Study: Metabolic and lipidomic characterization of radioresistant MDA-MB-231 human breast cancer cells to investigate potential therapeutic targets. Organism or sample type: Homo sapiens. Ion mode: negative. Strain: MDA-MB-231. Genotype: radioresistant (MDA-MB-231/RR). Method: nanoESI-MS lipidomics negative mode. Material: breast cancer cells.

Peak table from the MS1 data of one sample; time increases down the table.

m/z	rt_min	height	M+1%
719.6	1.49	5.3e3	63
576.0	1.49	5.1e3	-
790.0	1.49	4.2e3	-
791.5	1.49	3.6e3	-
811.2	1.49	3.3e3	-
538.9	1.50	6.0e3	-
590.1	1.50	6.0e3	-
1039.5	1.50	3.3e3	-
805.2	1.50	3.1e3	-
607.3	1.50	5.8e3	-
864.6	1.50	3.7e3	62
1060.5	1.50	3.1e3	-
761.1	1.50	7.1e3	-
595.1	1.50	6.8e3	-
774.3	1.50	3.9e3	-
592.5	1.50	3.8e3	-
508.5	1.50	3.0e3	-
861.5	1.50	2.9e3	-
835.4	1.50	6.1e3	-
818.3	1.50	6.1e3	-
613.0	1.50	5.8e3	-
560.1	1.50	5.4e3	-
613.9	1.50	5.3e3	-
844.4	1.50	3.3e3	-
568.8	1.50	3.0e3	-
592.2	1.50	7.1e3	-
537.8	1.50	5.8e3	-
550.2	1.50	4.5e3	-
551.1	1.50	4.1e3	-
539.9	1.50	4.1e3	-
551.6	1.50	4.0e3	-
1069.0	1.50	3.9e3	-
631.4	1.50	3.6e3	-
746.6	1.50	3.3e3	-
749.7	1.50	2.9e3	-
560.9	1.51	6.9e3	-
1040.7	1.51	4.2e3	-
588.9	1.51	4.1e3	-
745.6	1.51	3.9e3	-
775.6	1.51	3.5e3	-
1062.1	1.51	3.7e3	-
634.1	1.51	3.2e3	-
812.4	1.51	3.2e3	-
624.1	1.51	3.1e3	-
579.6	1.51	3.0e3	-
1070.6	1.51	2.9e3	-
718.3	1.51	5.7e3	-
784.2	1.51	5.2e3	-
552.2	1.51	4.6e3	-
579.1	1.51	4.6e3	-
557.0	1.51	4.5e3	-
626.1	1.51	4.0e3	-
831.8	1.51	3.8e3	83
637.9	1.51	3.7e3	-
605.0	1.51	3.5e3	-
655.2	1.51	3.3e3	-
622.1	1.51	3.1e3	-
1063.8	1.51	3.1e3	-
1057.6	1.51	2.9e3	-
595.8	1.51	6.3e3	-
750.8	1.51	3.7e3	-
835.9	1.51	3.4e3	-
721.5	1.51	3.4e3	-
834.2	1.51	3.3e3	-
636.1	1.51	2.9e3	-
613.7	1.52	5.7e3	-
792.3	1.52	3.7e3	-
888.6	1.52	3.3e3	52
1039.5	1.52	3.3e3	-
808.8	1.52	6.6e3	-
538.1	1.52	5.1e3	-
766.7	1.52	2.9e3	-
639.9	1.52	4.5e3	-
805.4	1.52	4.1e3	-
721.5	1.52	3.9e3	-
593.2	1.52	3.6e3	-
1039.3	1.52	3.5e3	-
581.8	1.52	3.5e3	-
865.7	1.52	3.3e3	-
1059.3	1.52	3.1e3	102
883.5	1.52	3.0e3	-
811.1	1.52	2.9e3	-
790.5	1.52	5.9e3	36
887.6	1.52	5.4e3	-
599.9	1.52	5.0e3	-
566.8	1.52	4.3e3	-
776.5	1.52	3.7e3	-
1063.1	1.52	3.2e3	-
1086.8	1.52	2.9e3	-
535.8	1.52	5.6e3	-
591.1	1.52	3.7e3	-
762.1	1.52	3.6e3	-
1065.1	1.52	3.5e3	-
1084.1	1.52	3.1e3	-
1030.8	1.52	3.1e3	74
1028.5	1.52	3.0e3	-
767.6	1.52	2.9e3	-
609.8	1.53	5.6e3	-
863.5	1.53	5.4e3	66
835.6	1.53	5.0e3	-
